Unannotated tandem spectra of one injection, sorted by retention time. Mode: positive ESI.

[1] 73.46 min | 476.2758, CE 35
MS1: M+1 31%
336.3134 <100> 335.3303 <53> 459.3031 <7>
458.4279 <4>

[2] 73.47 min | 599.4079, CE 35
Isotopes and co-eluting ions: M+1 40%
507.4240 <100> 581.5832 <37> 221.1386 <12>
563.5422 <8> 441.3073 <8> 281.2837 <8>
489.4268 <7> 377.3963 <5> 299.3041 <5>
391.2794 <4> 493.4428 <4> 207.0207 <4>
203.2083 <4> 209.1583 <3> 359.3466 <3>

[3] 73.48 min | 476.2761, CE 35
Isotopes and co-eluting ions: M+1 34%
335.2907 <100> 458.2093 <5>

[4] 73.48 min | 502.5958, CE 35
484.5407 <100> 493.7715 <33> 442.3668 <23>
485.3966 <22> 466.5462 <20> 456.2413 <17>
374.1439 <13> 418.3265 <12> 444.9002 <12>
297.1962 <11> 481.8224 <11> 296.1220 <11>
412.3236 <11> 279.2433 <10> 463.3558 <9>
424.7249 <9> 429.3218 <9> 377.6761 <9>

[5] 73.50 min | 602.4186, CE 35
509.4372 <100> 583.4753 <95> 508.4788 <42>
584.5076 <38> 510.5453 <22> 222.1474 <12>
443.4134 <12> 565.4791 <12> 378.1893 <10>
527.3406 <9> 379.4508 <8> 495.4647 <7>
393.4544 <7> 374.3842 <7> 223.1788 <6>
221.1759 <6> 507.5939 <6> 566.4466 <6>

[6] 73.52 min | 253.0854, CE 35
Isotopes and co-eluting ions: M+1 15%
151.0427 <100> 253.0816 <34> 238.1414 <16>
128.9616 <14> 225.0951 <13> 152.0005 <10>
183.1533 <6> 226.1314 <4> 197.0910 <4>
182.2288 <3>

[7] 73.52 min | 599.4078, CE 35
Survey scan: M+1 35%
507.4365 <100> 581.5541 <42> 221.1008 <14>
563.5549 <8> 441.4946 <7> 489.4438 <7>
377.3654 <6> 281.2778 <6> 364.2613 <5>
391.4347 <5> 207.1996 <5> 233.0448 <4>
299.1143 <4> 493.4136 <4> 373.2764 <4>
237.2464 <4> 247.0881 <3> 365.3179 <3>

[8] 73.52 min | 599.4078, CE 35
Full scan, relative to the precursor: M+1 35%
507.4541 <100> 581.4660 <43> 508.4446 <24>
221.1555 <16> 582.4683 <14> 441.3234 <10>
281.2014 <6> 563.4601 <5> 364.2791 <5>
493.4554 <5> 208.9973 <5> 377.3889 <5>
489.3371 <5> 233.1165 <4> 273.0296 <4>
391.3839 <4> 299.3032 <4> 373.3854 <4>

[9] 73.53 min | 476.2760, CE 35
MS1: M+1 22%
336.3722 <100> 335.2920 <98> 459.1972 <8>
458.2612 <5>

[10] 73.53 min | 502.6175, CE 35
484.3042 <100> 442.4608 <51> 485.4005 <44>
487.4341 <31> 287.0829 <22> 474.0947 <19>
418.2910 <18> 458.4309 <17> 376.3107 <16>
493.4256 <13> 368.3334 <13> 456.4494 <12>
492.8134 <11> 392.1325 <11> 351.2373 <11>
403.3922 <10> 393.3696 <10> 482.5177 <10>

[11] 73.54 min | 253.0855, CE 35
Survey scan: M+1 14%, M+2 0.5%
151.0036 <100> 253.0874 <26> 238.1506 <19>
128.9287 <11> 225.1445 <8> 197.1032 <6>
185.0776 <5> 151.9586 <4> 168.9564 <4>
235.1002 <3>

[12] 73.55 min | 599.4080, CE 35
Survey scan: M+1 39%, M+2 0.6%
507.4946 <100> 581.5004 <39> 221.0863 <14>
563.5182 <9> 441.3320 <7> 281.3122 <7>
493.4283 <5> 233.2610 <5> 415.3126 <5>
489.4205 <5> 299.3392 <5> 209.0879 <5>
377.3440 <5> 373.4037 <4> 207.2130 <4>
364.2455 <4> 391.3821 <4> 423.4365 <3>

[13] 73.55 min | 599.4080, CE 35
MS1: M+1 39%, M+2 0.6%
507.4439 <100> 581.5279 <56> 508.4312 <29>
221.0693 <16> 582.5263 <15> 563.4645 <13>
377.3008 <7> 441.3652 <7> 391.3978 <6>
281.2346 <6> 299.0682 <6> 365.3169 <5>
233.1494 <5> 364.2697 <4> 207.1720 <4>
209.1644 <4> 247.0886 <4> 373.3793 <3>

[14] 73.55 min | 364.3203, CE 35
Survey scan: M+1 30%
305.3697 <100> 149.0480 <3>

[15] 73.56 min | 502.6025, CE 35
484.2918 <100> 485.5496 <58> 442.3791 <37>
287.1490 <31> 475.2352 <28> 493.5313 <28>
165.0815 <22> 488.5017 <21> 284.0687 <20>
433.0758 <19> 460.9631 <17> 409.8887 <16>
290.2929 <15> 305.1104 <15> 439.4311 <14>
170.1174 <14> 388.2878 <14> 459.4565 <13>

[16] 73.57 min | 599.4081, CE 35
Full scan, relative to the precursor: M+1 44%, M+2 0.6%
507.4029 <100> 581.5052 <51> 508.4105 <30>
221.1888 <16> 582.4985 <16> 563.4954 <12>
377.3170 <8> 281.2129 <8> 441.4167 <6>
391.3477 <6> 207.1176 <6> 209.1418 <6>
233.1497 <5> 489.4492 <4> 247.3002 <4>
493.4214 <4> 273.1846 <4> 299.2286 <4>

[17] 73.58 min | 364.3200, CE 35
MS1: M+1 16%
305.2902 <100>

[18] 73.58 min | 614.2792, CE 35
596.3889 <100> 595.2989 <77> 581.4505 <34>
568.2865 <32> 545.2802 <26> 597.5508 <20>
414.3535 <19> 453.6534 <19> 551.6592 <19>
604.8506 <18> 567.0955 <18> 413.4305 <17>
341.1354 <17> 579.9944 <15> 599.4235 <15>
540.5308 <15> 578.3799 <13> 591.9037 <13>

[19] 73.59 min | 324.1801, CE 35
268.1729 <100> 100.0584 <11> 306.2604 <11>

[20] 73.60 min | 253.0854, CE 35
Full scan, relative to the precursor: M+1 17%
150.9539 <100> 238.0992 <21> 152.0690 <19>
129.0625 <11> 197.1221 <8> 225.1593 <4>
166.9701 <4> 198.2224 <3>

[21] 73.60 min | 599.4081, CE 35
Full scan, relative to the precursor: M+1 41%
508.4548 <100> 582.5364 <86> 507.4872 <23>
509.5283 <18> 583.5701 <18> 564.4125 <15>
221.1702 <12> 442.3975 <8> 222.1625 <8>
365.3082 <6> 378.3383 <6> 392.3702 <5>
374.3893 <4> 207.2365 <4> 281.2993 <4>
237.1629 <4> 233.2349 <4> 490.5911 <4>

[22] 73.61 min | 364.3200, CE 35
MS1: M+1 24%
305.2448 <100> 121.0456 <3> 149.0210 <3>

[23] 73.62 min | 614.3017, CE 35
596.3839 <100> 595.3943 <58> 581.4662 <52>
585.6617 <49> 582.4787 <44> 539.2678 <28>
490.2710 <26> 571.0685 <25> 263.2221 <23>
591.4300 <23> 325.1174 <21> 577.3093 <21>
449.0531 <20> 265.2034 <20> 395.1863 <19>
479.8605 <19> 568.3289 <17> 569.5191 <17>

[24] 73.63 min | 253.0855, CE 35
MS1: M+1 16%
151.0443 <100> 238.1319 <13> 152.0399 <11>
129.0687 <7> 225.1627 <7> 239.1242 <3>
197.0833 <3> 167.0018 <3>

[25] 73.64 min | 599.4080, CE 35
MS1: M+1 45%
508.4545 <100> 582.5117 <73> 507.3875 <22>
583.5051 <15> 509.5132 <15> 221.1763 <14>
564.5236 <12> 442.3904 <7> 365.2773 <6>
222.1640 <6> 282.2253 <5> 490.5383 <5>
392.2980 <4> 378.3271 <4> 209.1662 <4>
441.3683 <3> 489.6844 <3> 374.3792 <3>

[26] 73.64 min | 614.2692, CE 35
596.2292 <100> 595.3571 <95> 582.3242 <63>
597.3637 <48> 581.3654 <44> 570.2344 <39>
578.5314 <35> 412.1255 <29> 553.4562 <28>
547.7300 <26> 513.3979 <23> 568.3146 <23>
320.2708 <21> 557.7412 <21> 412.9970 <21>
540.3536 <20> 516.3094 <19> 371.3662 <19>

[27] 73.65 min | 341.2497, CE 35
323.2318 <100> 247.1701 <5> 121.0655 <3>

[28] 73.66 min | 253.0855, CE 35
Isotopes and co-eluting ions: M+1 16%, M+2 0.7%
150.9459 <100> 238.0446 <20> 152.0582 <10>
129.0136 <10> 225.1391 <8> 185.1870 <5>
239.0665 <4> 197.0859 <4>

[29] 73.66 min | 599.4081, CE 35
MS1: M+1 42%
508.4411 <100> 582.5033 <63> 507.5027 <21>
509.4428 <17> 583.4889 <16> 564.5428 <12>
221.1223 <12> 222.0928 <8> 442.4111 <8>
392.3465 <7> 365.3548 <5> 378.3923 <5>
207.1733 <5> 282.3368 <4> 494.4384 <4>
281.2608 <4> 526.4297 <4> 441.4531 <4>

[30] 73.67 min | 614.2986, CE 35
595.4873 <100> 596.3539 <72> 582.2505 <64>
581.2039 <46> 585.2773 <30> 567.6843 <30>
448.9510 <30> 431.5305 <29> 440.3992 <27>
447.3722 <27> 562.0878 <26> 477.2083 <21>
353.3253 <21> 553.8811 <20> 525.2508 <20>
552.5628 <19> 604.8527 <19> 598.2629 <19>

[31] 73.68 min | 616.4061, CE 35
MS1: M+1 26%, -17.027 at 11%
523.3987 <100> 597.4472 <69> 524.4913 <33>
598.4772 <26> 221.1039 <12> 505.2999 <11>
579.5103 <10> 557.4193 <8> 389.3466 <8>
506.4156 <6> 509.3041 <5> 541.5027 <5>
209.1318 <4> 247.1926 <4> 429.3278 <4>
417.4639 <4> 580.5658 <4> 387.2536 <4>

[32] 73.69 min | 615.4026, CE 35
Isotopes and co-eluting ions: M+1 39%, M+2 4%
523.4455 <100> 597.4940 <76> 524.5381 <31>
598.4896 <23> 579.5685 <9> 557.4213 <9>
505.3705 <7> 509.5289 <7> 389.4470 <6>
353.3802 <4> 457.5043 <4> 207.1894 <4>
558.4490 <4> 247.2254 <4> 429.4033 <4>
195.1952 <4> 222.1126 <3> 223.1451 <3>

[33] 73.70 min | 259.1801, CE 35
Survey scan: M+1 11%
144.0045 <100> 161.0895 <64> 242.2489 <37>

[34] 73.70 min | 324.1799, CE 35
268.1396 <100> 100.0048 <12> 306.1024 <12>
212.0800 <3>

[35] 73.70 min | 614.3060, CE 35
595.3927 <100> 596.4818 <64> 581.4500 <37>
597.2364 <35> 525.1187 <34> 582.3992 <26>
570.1251 <25> 553.3818 <24> 567.9213 <24>
491.3560 <24> 583.6305 <24> 515.5255 <24>
586.6202 <19> 604.7875 <18> 574.8653 <18>
397.2448 <18> 351.2230 <18> 451.7704 <16>

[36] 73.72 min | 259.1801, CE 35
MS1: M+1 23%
144.0144 <100> 160.9975 <60> 242.1282 <37>

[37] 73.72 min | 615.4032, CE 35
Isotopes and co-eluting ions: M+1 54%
523.3895 <100> 597.4382 <61> 524.5049 <27>
598.5314 <22> 221.0639 <15> 505.4258 <11>
579.4570 <10> 509.5040 <8> 557.4239 <8>
541.3203 <7> 287.2335 <5> 389.4451 <5>
429.4984 <4> 580.3306 <4> 363.1102 <4>
233.0850 <4> 364.2413 <3> 247.1873 <3>

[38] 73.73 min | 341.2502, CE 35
323.2573 <100> 247.2858 <5> 135.1105 <3>

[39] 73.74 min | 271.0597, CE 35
253.2439 <100> 152.8902 <58> 228.9133 <37>
242.9658 <25> 225.2645 <18> 252.2661 <17>
261.9252 <15> 226.2433 <12> 211.0500 <12>
229.8202 <11> 145.0402 <11> 256.1241 <9>
143.0074 <8> 121.0682 <8> 173.0054 <7>
96.9496 <6> 242.2032 <6> 227.1939 <6>

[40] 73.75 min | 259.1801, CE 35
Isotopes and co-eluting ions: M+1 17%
144.0068 <100> 161.0107 <61> 242.1188 <36>

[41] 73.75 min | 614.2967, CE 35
581.3753 <100> 595.3392 <79> 596.1828 <58>
553.5114 <38> 283.3203 <32> 555.4205 <29>
592.8068 <28> 467.4300 <27> 541.6970 <25>
441.2388 <22> 524.4022 <20> 571.9013 <20>
570.8857 <20> 425.4110 <16> 578.5386 <14>
457.3436 <14> 525.5228 <14> 569.5358 <13>

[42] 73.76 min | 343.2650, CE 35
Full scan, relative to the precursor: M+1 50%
325.1765 <100> 307.2882 <4>

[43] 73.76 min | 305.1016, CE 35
203.0208 <100>

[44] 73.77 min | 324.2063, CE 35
268.1545 <100> 306.2030 <12> 100.0097 <9>

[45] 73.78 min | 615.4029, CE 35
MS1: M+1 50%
523.4346 <100> 597.4732 <65> 221.1884 <14>
579.5101 <12> 505.4669 <11> 509.4996 <8>
557.5174 <7> 541.4282 <6> 389.3950 <6>
287.3127 <5> 387.3885 <5> 411.4365 <4>
429.3614 <4> 237.1730 <4> 363.3353 <4>
457.4119 <4> 207.1938 <4> 561.5233 <3>

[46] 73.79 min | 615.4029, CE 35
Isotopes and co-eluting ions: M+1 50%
524.4587 <100> 598.5032 <86> 523.6848 <29>
599.5777 <20> 525.4052 <20> 580.4403 <13>
221.1584 <12> 558.5113 <8> 506.4622 <8>
390.3713 <7> 510.3582 <5> 581.4338 <5>
287.2622 <4> 505.3891 <4> 222.1910 <4>
418.3264 <4> 378.2725 <4> 522.8255 <4>

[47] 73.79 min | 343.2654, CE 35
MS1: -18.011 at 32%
325.2010 <100>

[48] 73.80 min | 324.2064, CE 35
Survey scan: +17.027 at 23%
268.1676 <100> 306.2277 <9> 100.0859 <8>
212.0768 <3>

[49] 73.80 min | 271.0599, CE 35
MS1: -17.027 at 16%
252.9882 <100> 152.9773 <38> 229.0723 <16>
243.0571 <15> 203.0969 <14> 230.0165 <10>
197.0393 <10> 95.0338 <10> 145.1116 <10>
225.0421 <9> 215.1306 <9> 228.1944 <7>
211.2504 <7> 147.0816 <7> 239.0233 <6>
118.9083 <6> 226.2761 <5> 201.0484 <5>

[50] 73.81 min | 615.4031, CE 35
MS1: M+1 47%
523.4997 <100> 597.4572 <67> 221.0816 <16>
505.4755 <11> 579.6191 <10> 509.4335 <8>
557.4266 <8> 389.3489 <8> 417.4037 <5>
377.3165 <5> 429.2997 <4> 457.4394 <4>
287.3335 <4> 207.1556 <4> 237.1212 <4>
541.4552 <4> 363.2813 <4> 373.2504 <4>

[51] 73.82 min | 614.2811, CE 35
596.2960 <100> 595.3293 <70> 591.8216 <35>
490.0586 <32> 416.4113 <32> 480.3956 <29>
605.4227 <29> 582.5439 <29> 539.7272 <28>
425.3702 <27> 585.6008 <23> 488.2231 <21>
548.2777 <20> 283.1821 <20> 313.1547 <19>
431.4195 <19> 559.6480 <19> 584.6863 <18>

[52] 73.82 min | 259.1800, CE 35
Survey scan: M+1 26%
144.0178 <100> 161.0096 <58> 145.0050 <43>
242.1558 <38> 243.1308 <26> 162.0690 <24>

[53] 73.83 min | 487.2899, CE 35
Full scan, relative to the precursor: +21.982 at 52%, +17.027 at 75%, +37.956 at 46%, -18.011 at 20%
469.4148 <100> 440.9329 <31> 445.7107 <26>
431.3011 <26> 451.4175 <24> 410.0548 <20>
255.2464 <17> 231.0369 <17> 427.1519 <16>
367.4117 <15> 300.7114 <15> 423.0393 <12>
357.2851 <12> 239.2735 <12> 327.1635 <12>
324.3914 <11> 396.8766 <10> 361.4141 <10>

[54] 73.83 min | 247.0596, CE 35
232.0004 <100> 217.0264 <3>

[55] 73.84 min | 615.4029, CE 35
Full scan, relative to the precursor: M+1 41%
523.3900 <100> 597.5292 <58> 221.1576 <11>
579.5618 <10> 505.4459 <9> 557.4916 <8>
389.2943 <8> 509.4964 <7> 417.3929 <5>
541.4920 <5> 429.3956 <4> 287.2324 <4>
411.3489 <4> 363.2875 <4> 237.1959 <3>
207.1772 <3> 289.0972 <3> 407.2615 <3>

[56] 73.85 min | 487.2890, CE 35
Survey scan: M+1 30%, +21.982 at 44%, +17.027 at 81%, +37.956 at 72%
469.3150 <100> 468.5479 <37> 441.1284 <32>
431.1536 <17> 463.8661 <16> 477.8613 <15>
383.0974 <14> 401.2602 <13> 451.0609 <12>
399.3181 <12> 409.2516 <12> 355.3994 <11>
327.7634 <9> 362.9534 <9> 395.2639 <9>
417.3664 <9> 453.3885 <9> 413.3315 <9>

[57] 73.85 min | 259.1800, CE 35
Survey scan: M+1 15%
144.0617 <100> 160.9987 <61> 242.1632 <38>
145.0603 <23> 162.0599 <16> 243.1228 <14>

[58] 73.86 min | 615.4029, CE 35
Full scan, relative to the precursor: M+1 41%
524.4509 <100> 598.5086 <80> 523.6446 <32>
599.5255 <21> 525.4944 <16> 558.3968 <13>
580.4814 <11> 221.1831 <9> 506.4177 <6>
510.3172 <6> 222.1670 <6> 390.3597 <6>
542.5219 <6> 458.3032 <5> 209.1809 <5>
430.3281 <5> 562.5812 <4> 288.2926 <4>

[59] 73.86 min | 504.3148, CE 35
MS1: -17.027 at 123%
486.6642 <100> 325.3936 <93> 485.7778 <70>
469.3848 <26> 233.1466 <26> 282.2703 <26>
472.6964 <24> 495.2924 <23> 467.1183 <17>
394.1351 <17> 412.1741 <15> 335.2333 <15>
392.8780 <14> 416.3290 <13> 476.2833 <13>
448.2859 <12> 445.4847 <12> 456.2369 <12>

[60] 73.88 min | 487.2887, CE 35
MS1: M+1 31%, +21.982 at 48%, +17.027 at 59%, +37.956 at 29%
469.3477 <100> 441.0388 <32> 451.0280 <18>
433.4534 <18> 385.1410 <18> 395.3529 <13>
409.3019 <13> 313.0482 <13> 457.3741 <11>
447.0399 <10> 353.3488 <10> 445.1153 <10>
325.2764 <9> 359.3206 <9> 320.7071 <8>
437.2976 <8> 427.4986 <8> 455.3033 <8>

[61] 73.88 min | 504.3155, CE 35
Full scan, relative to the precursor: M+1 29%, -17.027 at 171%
486.4117 <100> 325.3750 <48> 487.2203 <40>
233.1378 <28> 430.8266 <18> 469.2876 <17>
450.5463 <16> 324.7242 <13> 307.1929 <11>
215.0577 <11> 459.3133 <10> 340.9877 <10>
422.1752 <9> 454.0339 <9> 495.0246 <8>
458.3076 <8> 411.3132 <7> 467.3603 <7>

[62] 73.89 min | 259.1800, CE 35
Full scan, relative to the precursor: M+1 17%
144.0110 <100> 160.9894 <58> 242.1754 <38>
145.0919 <35> 162.0650 <23> 243.1474 <18>

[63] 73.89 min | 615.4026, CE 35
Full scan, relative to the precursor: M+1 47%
524.4352 <100> 598.4832 <91> 599.5005 <23>
523.3307 <23> 525.3448 <20> 580.5610 <16>
221.0878 <9> 390.3936 <9> 506.4974 <8>
430.4055 <8> 558.4501 <7> 222.0935 <6>
287.3301 <6> 510.4785 <6> 542.5319 <6>
458.2476 <4> 562.6642 <4> 376.2101 <4>

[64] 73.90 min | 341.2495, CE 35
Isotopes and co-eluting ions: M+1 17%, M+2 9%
325.2076 <100>

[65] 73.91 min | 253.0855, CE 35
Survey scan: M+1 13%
150.9781 <100> 238.1089 <19> 225.1401 <12>
151.9990 <12> 129.1227 <9> 235.2228 <6>
197.0632 <5> 239.0041 <3>

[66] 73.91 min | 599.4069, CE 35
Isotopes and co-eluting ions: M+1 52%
507.4019 <100> 581.5021 <45> 221.0147 <13>
563.5069 <10> 299.2769 <6> 441.5128 <6>
373.3328 <6> 580.7470 <6> 377.4543 <6>
391.3405 <5> 237.2012 <5> 489.4407 <4>
233.0406 <4> 401.4280 <4> 364.3245 <4>
247.1261 <3> 493.3636 <3> 263.2634 <3>

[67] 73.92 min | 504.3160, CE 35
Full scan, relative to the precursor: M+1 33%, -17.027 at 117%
325.2708 <100> 486.2559 <46> 486.8639 <36>
307.1434 <33> 468.9262 <28> 233.2549 <28>
485.2231 <15> 324.2535 <11> 495.2275 <10>
458.1256 <8> 194.0593 <8> 460.2730 <7>
420.2892 <7> 271.0321 <7> 377.1772 <6>
277.1642 <5> 451.2729 <5> 255.0981 <5>

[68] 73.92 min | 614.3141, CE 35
595.3903 <100> 596.3785 <67> 581.2614 <55>
541.2726 <28> 421.3724 <28> 522.8735 <21>
583.5009 <21> 544.5887 <19> 550.5748 <19>
528.4212 <18> 577.2429 <18> 521.4759 <17>
434.2772 <15> 554.6238 <15> 343.3473 <14>
501.2971 <14> 398.0395 <13> 395.4344 <13>

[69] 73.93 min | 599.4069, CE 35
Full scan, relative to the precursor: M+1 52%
507.3817 <100> 581.5419 <69> 508.5048 <44>
582.4731 <29> 221.1089 <22> 563.5276 <14>
377.2864 <9> 441.4078 <7> 391.3845 <7>
291.3414 <6> 364.4307 <6> 489.5662 <6>
493.1975 <6> 281.1381 <6> 222.2332 <6>
359.3654 <5> 233.1260 <5> 299.3468 <5>

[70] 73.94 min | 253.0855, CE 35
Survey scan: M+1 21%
151.0197 <100> 238.0411 <30> 225.1628 <16>
151.9388 <9> 235.1880 <8> 185.1446 <8>
129.0556 <7> 197.2528 <6> 211.1911 <6>
193.0618 <5> 194.1444 <4> 107.1350 <3>
179.1240 <3>

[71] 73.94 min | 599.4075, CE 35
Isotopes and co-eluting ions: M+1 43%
507.4086 <100> 581.5551 <44> 221.1551 <15>
563.4855 <10> 281.2234 <9> 364.3500 <7>
441.3074 <6> 373.2601 <6> 493.2378 <5>
391.3630 <4> 223.1112 <4> 237.0880 <4>
259.2194 <4> 401.3835 <4> 209.0822 <4>
273.1923 <4> 355.1226 <4> 299.2759 <4>

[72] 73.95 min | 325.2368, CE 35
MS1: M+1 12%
233.1538 <100> 269.1711 <63> 215.1939 <40>
268.2043 <40> 307.2757 <37> 135.0194 <6>
251.2470 <6> 205.2064 <5> 121.1197 <5>
149.1655 <4> 297.0453 <4> 289.2677 <4>
173.1566 <3>

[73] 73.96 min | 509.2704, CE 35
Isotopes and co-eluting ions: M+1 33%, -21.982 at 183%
491.4288 <100> 347.3304 <78> 473.3372 <30>
500.7158 <23> 490.4673 <21> 305.3107 <14>
428.8940 <14> 323.1405 <13> 465.3817 <13>
434.9278 <12> 379.1004 <11> 227.2863 <11>
395.3275 <11> 464.6511 <9> 374.3712 <9>
478.5215 <9> 451.3906 <8> 433.6761 <8>

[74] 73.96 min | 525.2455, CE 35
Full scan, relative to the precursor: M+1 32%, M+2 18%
507.4472 <100> 506.5460 <38> 467.4835 <36>
349.3954 <30> 465.3965 <24> 274.9648 <24>
393.4567 <22> 293.3146 <18> 425.1022 <16>
479.3790 <14> 449.4494 <13> 482.3048 <12>
464.4494 <10> 207.0051 <10> 516.0227 <10>
385.1688 <10> 463.4214 <10> 399.0847 <10>

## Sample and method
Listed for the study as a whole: Petroselinum crispum, blank sample
Instrument: LTQ-FT (Thermo Fisher Scientific)
Sample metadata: treatment: cultivation shelf grown; cultivar: Paramount; organism: Petroselinum crispum; tissue: shoot
Data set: LC-MS analysis of parsley
